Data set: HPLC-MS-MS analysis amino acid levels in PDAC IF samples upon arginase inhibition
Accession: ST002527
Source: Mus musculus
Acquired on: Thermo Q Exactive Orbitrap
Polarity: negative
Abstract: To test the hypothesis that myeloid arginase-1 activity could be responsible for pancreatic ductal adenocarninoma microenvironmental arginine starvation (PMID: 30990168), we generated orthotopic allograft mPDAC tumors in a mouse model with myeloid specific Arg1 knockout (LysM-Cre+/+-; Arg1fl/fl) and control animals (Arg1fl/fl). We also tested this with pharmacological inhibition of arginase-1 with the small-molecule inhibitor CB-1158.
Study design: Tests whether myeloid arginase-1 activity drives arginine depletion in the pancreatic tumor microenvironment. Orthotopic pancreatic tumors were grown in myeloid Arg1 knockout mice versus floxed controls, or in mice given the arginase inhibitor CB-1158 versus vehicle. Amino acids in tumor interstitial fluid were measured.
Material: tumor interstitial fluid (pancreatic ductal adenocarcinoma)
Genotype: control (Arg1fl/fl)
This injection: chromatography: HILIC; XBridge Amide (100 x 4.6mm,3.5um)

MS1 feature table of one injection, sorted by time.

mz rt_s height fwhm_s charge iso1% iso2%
140.9599 617 5.0e4 8 - - -
301.0517 617 4.9e4 18 - - -
89.1997 617 3.3e4 20 - - -
121.0216 617 2.2e4 11 - - -
178.9728 618 1.9e5 30 - - -
282.2519 618 3.1e4 172 - - -
247.0307 618 2.5e4 35 - - -
140.2409 620 1.7e5 10 - - -
125.0434 620 6.3e4 30 - - -
217.0105 620 1.9e4 9 - - -
265.0747 621 3.2e5 25 1 11 -
120.0166 621 1.7e5 11 - - -
197.0487 621 9.4e4 11 - - -
165.0224 621 7.9e4 6 - - -
426.9619 621 3.7e4 14 - - -
75.0282 621 2.1e4 48 - - -
365.2679 621 1.6e4 9 - - -
341.9745 621 1.5e4 14 - - -
140.9987 623 3.1e5 7 - - -
143.9915 623 3.0e5 23 - - -
180.0379 623 1.2e5 16 - - -
323.0447 623 1.0e5 4 - - -
89.0472 623 9.6e4 17 - - -
141.3688 623 8.7e4 11 - - -
281.0518 623 8.2e4 7 - - -
222.0297 623 7.1e4 7 - - -
89.0163 623 6.3e4 21 - - -
137.0276 623 5.5e4 7 - - -
181.0717 623 5.2e4 17 - - -
215.0147 623 4.4e4 14 - - -
76.9702 623 3.8e4 7 - - -
227.0592 623 2.9e4 11 - - -
60.0297 623 1.4e4 211 - - -
141.0631 624 3.7e5 10 - - -
163.0735 624 1.6e5 32 - - -
154.0623 624 1.2e5 35 - - -
89.0304 624 3.8e4 10 - - -
233.0302 624 3.5e4 31 - - -
91.0506 624 2.7e4 47 - - -
406.0868 625 2.0e4 17 - - -
311.9747 625 1.3e4 13 - - -
146.9658 627 4.6e5 7 - - -
119.9470 627 1.8e5 12 - - -
174.0020 627 1.1e5 7 - - -
89.0024 627 1.0e5 19 - - -
121.9440 627 7.7e4 7 - - -
319.9922 627 2.3e4 19 - - -
428.0687 627 2.1e4 10 - - -
99.0062 628 5.7e5 56 - - -
215.0328 628 3.9e4 62 - - -
101.9807 628 3.2e4 15 - - -
257.1142 628 1.2e4 39 - - -
158.9119 630 2.2e5 177 - - -
132.9530 630 1.1e5 7 - - -
210.9829 630 8.4e4 61 - - -
167.8776 630 6.4e4 61 - - -
324.0831 630 5.7e4 43 - - -
169.8777 630 5.7e4 59 - - -
158.9392 630 4.8e4 6 - - -
137.0244 630 3.6e4 37 - - -
344.9585 630 2.1e4 16 - - -
256.9607 630 1.9e4 10 - - -
96.0092 630 1.7e4 7 - - -
78.9592 631 1.3e5 38 - - -
110.0723 631 2.6e4 21 - - -
125.8993 631 2.5e4 10 - - -
171.8744 631 1.6e4 53 - - -
74.0249 633 6.0e5 14 - - -
237.9887 633 3.4e4 52 - - -
121.0822 633 3.0e4 75 - - -
74.9621 633 2.8e4 30 - - -
112.9880 633 1.7e4 108 - - -
63.9925 633 1.6e4 10 - - -
283.0284 633 1.3e4 9 - - -
159.0857 633 1.2e4 15 - - -
114.9363 634 6.2e4 42 - - -
88.9372 634 4.1e4 7 - - -
61.0203 634 3.8e4 19 - - -
124.9993 634 3.3e4 41 - - -
100.0404 634 1.3e4 41 - - -
98.9718 636 4.9e5 10 - - -
89.2010 636 3.3e4 25 - - -
150.0021 636 1.3e4 69 - - -
89.0472 637 1.1e5 27 - - -
125.9001 637 4.6e4 25 - - -
262.9551 637 2.6e4 32 - - -
197.9703 637 2.5e4 33 - - -
217.0297 637 1.5e4 15 - - -
208.9858 639 1.9e5 70 - - -
89.0366 639 3.3e4 38 - - -
122.9853 639 3.2e4 44 - - -
398.0318 639 1.8e4 70 - - -
188.0201 639 1.7e4 74 - - -
100.9856 639 1.7e4 30 - - -
135.0299 640 4.6e4 19 - - -
133.0192 640 2.0e4 6 - - -
131.0462 640 1.7e4 48 - - -
149.0469 640 1.4e4 29 - - -
130.0921 642 1.9e4 20 - - -
228.0643 643 3.3e4 55 - - -
60.0197 643 2.9e4 24 - - -
113.0358 643 1.6e4 170 - - -
96.9221 643 1.5e4 14 - - -
118.0229 643 1.2e4 21 - - -
101.0243 645 4.9e5 26 - - -
135.0299 645 6.8e4 12 - - -
99.0086 645 6.3e4 95 - - -
108.0424 645 2.6e4 52 - - -
285.2707 645 2.5e4 74 - - -
340.0572 645 2.4e4 68 - - -
133.0192 645 2.3e4 23 - - -
119.0392 645 2.0e4 28 - - -
169.0466 645 1.9e4 59 - - -
215.0148 645 1.3e4 11 - - -
186.0773 645 1.3e4 12 - - -
223.9967 646 2.3e4 61 - - -
241.2172 646 1.9e4 147 - - -
220.0325 646 1.7e4 64 - - -
122.0248 648 4.3e4 44 - - -
61.0203 648 3.8e4 11 - - -
128.0529 648 2.1e4 48 - - -
132.9542 648 2.0e4 17 - - -
123.0272 648 1.5e4 17 - - -
115.0513 648 1.4e4 87 - - -
125.9002 649 5.0e4 18 - - -
119.0305 649 2.6e4 141 - - -
197.9937 649 1.5e4 12 - - -
157.0618 649 1.4e4 61 - - -
88.9886 649 1.3e4 12 - - -
173.0092 651 1.2e5 86 - - -
145.0144 651 5.7e4 89 - - -
99.9714 651 4.1e4 69 - - -
268.7788 651 3.5e4 63 - - -
150.8896 651 1.2e4 15 - - -
124.9880 651 1.1e4 17 - - -
115.0209 651 1.1e4 26 - - -
168.0432 652 5.3e5 55 - - -
160.9114 652 1.9e5 180 - - -
142.9986 652 1.6e5 36 - - -
140.9864 652 2.9e4 9 - - -
168.9908 652 2.1e4 49 - - -
346.0559 652 1.6e4 27 - - -
121.9997 652 1.6e4 53 - - -
290.9040 652 1.2e4 24 - - -
112.0517 654 5.7e5 80 - - -
196.0544 654 2.2e4 42 - - -
121.0138 654 2.0e4 20 - - -
209.9893 654 1.6e4 49 - - -
155.0084 654 1.3e4 18 - - -
132.0916 654 1.3e4 20 - - -
260.9524 654 1.2e4 21 - - -
141.0120 656 9.5e4 58 - - -
88.8492 656 7.1e4 6 - - -
89.2002 656 7.0e4 9 - - -
132.9543 656 2.0e4 9 - - -
398.8251 656 1.8e4 12 - - -
277.1809 656 1.5e4 26 - - -
74.0249 657 5.6e5 50 - - -
198.9085 657 8.6e4 11 - - -
329.0305 657 1.9e4 88 - - -
80.9171 657 1.7e4 70 - - -
259.0223 657 1.6e4 27 - - -
133.0195 659 2.3e4 24 - - -
119.0393 659 2.2e4 26 - - -
130.0923 659 1.7e4 14 - - -
173.1183 659 1.3e4 46 - - -
356.1037 659 1.3e4 12 - - -
89.0017 660 1.0e5 28 - - -
178.8401 660 2.6e4 63 - - -
127.9990 660 1.8e4 44 - - -
418.0180 660 1.6e4 37 - - -
137.0407 660 1.5e4 15 - - -
229.9968 660 1.5e4 28 - - -
105.9603 660 1.5e4 42 - - -
140.9865 662 4.3e4 49 - - -
132.9545 662 3.1e4 8 - - -
174.9471 662 2.0e4 68 - - -
123.0564 662 2.0e4 74 - - -
244.0842 662 1.4e4 35 - - -
89.1127 663 7.7e4 11 - - -
218.0354 663 5.2e4 64 - - -
135.8948 663 3.3e4 63 - - -
236.0047 663 1.7e4 74 - - -
229.0119 663 1.6e4 40 - - -
151.0401 663 1.4e4 44 - - -
130.0597 663 1.4e4 31 - - -
88.9362 665 7.1e4 21 - - -
125.9002 665 3.8e4 15 - - -
136.1014 665 2.6e4 72 - - -
154.9283 665 1.8e4 83 - - -
239.0326 665 1.5e4 73 - - -
89.0480 666 9.5e4 26 - - -
175.0013 666 6.3e4 60 - - -
122.0248 666 3.7e4 15 - - -
137.0245 666 3.0e4 23 - - -
119.0309 666 2.4e4 61 - - -
185.1184 666 1.4e4 14 - - -
120.0567 666 1.2e4 11 - - -
101.0243 668 4.6e5 20 - - -
226.9964 668 3.9e5 68 1 7 33
